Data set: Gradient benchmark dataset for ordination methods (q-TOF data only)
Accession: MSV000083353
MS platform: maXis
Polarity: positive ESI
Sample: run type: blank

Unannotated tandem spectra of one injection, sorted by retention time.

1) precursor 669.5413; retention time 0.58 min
strong (>30%): 622.029
medium (5-30%): 393.977 455.981 540.002 541.005 602.019 623.023
weak (<5%): 331.941 366.137 378.986 389.895 582.000

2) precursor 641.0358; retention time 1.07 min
strong (>30%): 602.023
medium (5-30%): 337.199 339.222 518.008 538.016 562.011 582.012 601.959 603.030 619.956 637.975
weak (<5%): 204.976 241.941 290.970 355.228 357.199 435.964 479.000 519.005 540.012 583.024 638.980

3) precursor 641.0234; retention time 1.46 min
strong (>30%): 602.026
medium (5-30%): 337.206 476.974 518.000 538.015 540.000 541.017 562.014 582.025 603.026 604.026 617.963 619.971 637.967
weak (<5%): 407.920

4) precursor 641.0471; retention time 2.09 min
strong (>30%): 602.022
medium (5-30%): 124.001 268.926 337.206 339.225 455.999 476.969 518.004 539.997 582.014 593.950 601.958 603.033 604.023 637.966
weak (<5%): 127.980 246.970 259.968 288.924 290.008 394.885 559.730

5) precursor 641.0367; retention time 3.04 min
strong (>30%): 602.022
medium (5-30%): 337.209 455.987 518.002 540.009 562.017 582.016 599.954 603.014 617.973
weak (<5%): 330.877 583.012

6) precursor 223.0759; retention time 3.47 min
strong (>30%): 169.034 191.001 207.030 209.012
medium (5-30%): 107.048 151.029 155.967 164.945 171.021 190.959 192.003 198.993 208.033 210.008 211.009 214.978 217.070

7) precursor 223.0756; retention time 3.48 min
strong (>30%): 169.035 191.001 207.033 209.013
medium (5-30%): 151.026 162.971 175.982 189.018 192.002 192.996 196.977 198.956 208.034 210.013 211.012 214.984
weak (<5%): 153.010 155.021 182.995 198.994 215.987 216.971

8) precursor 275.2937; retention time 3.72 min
strong (>30%): 106.086 256.265
medium (5-30%): 88.078 102.091 212.237 218.110 230.250

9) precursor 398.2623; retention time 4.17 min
strong (>30%): 115.963 133.970 309.952 337.201 338.215 339.228 393.964
medium (5-30%): 137.967 149.059 151.979 156.987 243.937 247.930 274.951 288.933 289.965 290.931 316.949 340.231 373.962 375.959 395.977

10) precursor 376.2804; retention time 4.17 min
strong (>30%): 209.129 275.175 292.201 293.189 302.185
medium (5-30%): 125.073 126.041 151.979 191.116 208.141 210.114 218.129 219.115 260.116 286.162 303.189 313.189 331.216 333.178 335.165

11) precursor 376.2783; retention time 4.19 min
strong (>30%): 208.146 209.129 218.129 275.176 292.202 293.189 302.187
medium (5-30%): 126.062 210.128 211.128 219.110 219.135 274.186 276.178 294.187 303.187 331.216 333.153 335.175 337.207 353.201 358.250

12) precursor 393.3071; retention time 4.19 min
strong (>30%): 376.260
medium (5-30%): 209.130 292.189 293.193 302.183 329.179 337.208 377.257
weak (<5%): 331.216 355.949 377.210

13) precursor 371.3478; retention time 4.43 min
strong (>30%): 268.264
medium (5-30%): 123.115 245.937 247.932 269.267 271.939 274.947 280.970 287.944 291.944 329.195 355.933 355.959
weak (<5%): 243.944 265.920 267.947 269.938 300.002 313.952 336.942 351.970 368.991

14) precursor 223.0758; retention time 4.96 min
strong (>30%): 191.003 207.032 209.014
medium (5-30%): 163.058 169.041 171.015 180.976 190.975 192.003 193.004 196.977 210.012 211.000 211.027 213.004

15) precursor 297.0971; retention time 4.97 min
strong (>30%): 225.046 267.000 283.031
medium (5-30%): 226.043 227.022 228.993 248.989 265.022 266.026 268.002 281.050 282.051 284.029 285.028
weak (<5%): 119.004 151.027 159.005 207.033 223.024 224.026 247.012 268.996

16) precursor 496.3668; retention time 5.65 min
strong (>30%): 184.074
medium (5-30%): 104.108 125.001 185.079 313.271
weak (<5%): 337.207 339.229

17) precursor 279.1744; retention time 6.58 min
strong (>30%): 149.023
medium (5-30%): 121.028 150.027 179.085 219.060
weak (<5%): 209.952

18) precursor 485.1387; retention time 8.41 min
strong (>30%): 203.934 223.064 225.059 226.039 227.041 268.015 301.059

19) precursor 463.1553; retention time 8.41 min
strong (>30%): 223.064 225.043 299.062
medium (5-30%): 167.056 207.032 224.064 226.045 227.038 281.052 283.029 285.011 300.062 301.061
weak (<5%): 228.024 267.001 282.051 286.013 287.007 297.078 302.060 303.022 355.071

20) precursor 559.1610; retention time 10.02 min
strong (>30%): 184.884 223.062 286.013 287.012

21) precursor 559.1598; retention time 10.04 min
strong (>30%): 223.064 225.059 227.044 287.013 288.005 300.061 301.057 302.067 303.018 355.064 356.073 357.039 358.059 358.087 373.094
medium (5-30%): 184.895 281.053

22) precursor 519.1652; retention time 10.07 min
strong (>30%): 299.062
medium (5-30%): 147.065 149.047 167.057 225.034 239.095 265.022 281.053 283.031 285.017 300.067 301.063 326.963 344.974 345.976 359.025
weak (<5%): 240.096

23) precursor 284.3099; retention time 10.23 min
strong (>30%): 88.077 102.089 107.087 117.958 192.883 210.886 215.889 228.898 230.890 238.881 246.902 248.900
medium (5-30%): 208.882 226.902 233.896 256.909

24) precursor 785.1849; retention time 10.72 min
strong (>30%): 184.075
medium (5-30%): 185.077
weak (<5%): 146.980 357.068

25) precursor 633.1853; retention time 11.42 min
strong (>30%): 223.066 225.046 226.047 227.037 285.014 286.008 287.010 299.064 300.069 301.061 302.062 303.023 355.076 356.065 357.068 358.068 361.029 373.102
medium (5-30%): 169.054 224.068 266.996 301.014

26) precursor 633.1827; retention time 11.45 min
strong (>30%): 223.064 225.044 226.047 287.010 299.063 300.061 301.063 302.062 355.070 356.072 357.069 358.071
medium (5-30%): 167.055 224.064 227.043 283.048 285.008 286.010 359.030 361.026 362.024 375.085

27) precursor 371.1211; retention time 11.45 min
strong (>30%): 267.000 268.979 285.010 286.013 299.061
medium (5-30%): 149.042 167.055 169.038 225.043 265.008 268.000 269.983 270.974 281.051 283.031 287.009 300.060 301.059 303.019 355.069
weak (<5%): 282.050 304.021

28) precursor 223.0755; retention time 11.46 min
strong (>30%): 169.036 191.002 207.033 208.035 209.012 210.015
medium (5-30%): 96.928 118.997 120.947 132.958 133.958 162.970 164.945 170.032 171.015 177.955 192.005 196.974 208.969 213.012 214.988

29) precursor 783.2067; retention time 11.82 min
strong (>30%): 184.073
weak (<5%): 86.097 146.977 185.077 284.817 301.065 344.300 355.072 357.098 646.984

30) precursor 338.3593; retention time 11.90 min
strong (>30%): 93.068 95.083 97.102 100.076 107.085 109.101 111.079 114.092 121.100 135.116 142.118 149.132 296.330 303.303 321.312
medium (5-30%): 111.117 123.116 125.097 128.104 153.125 163.148 191.179
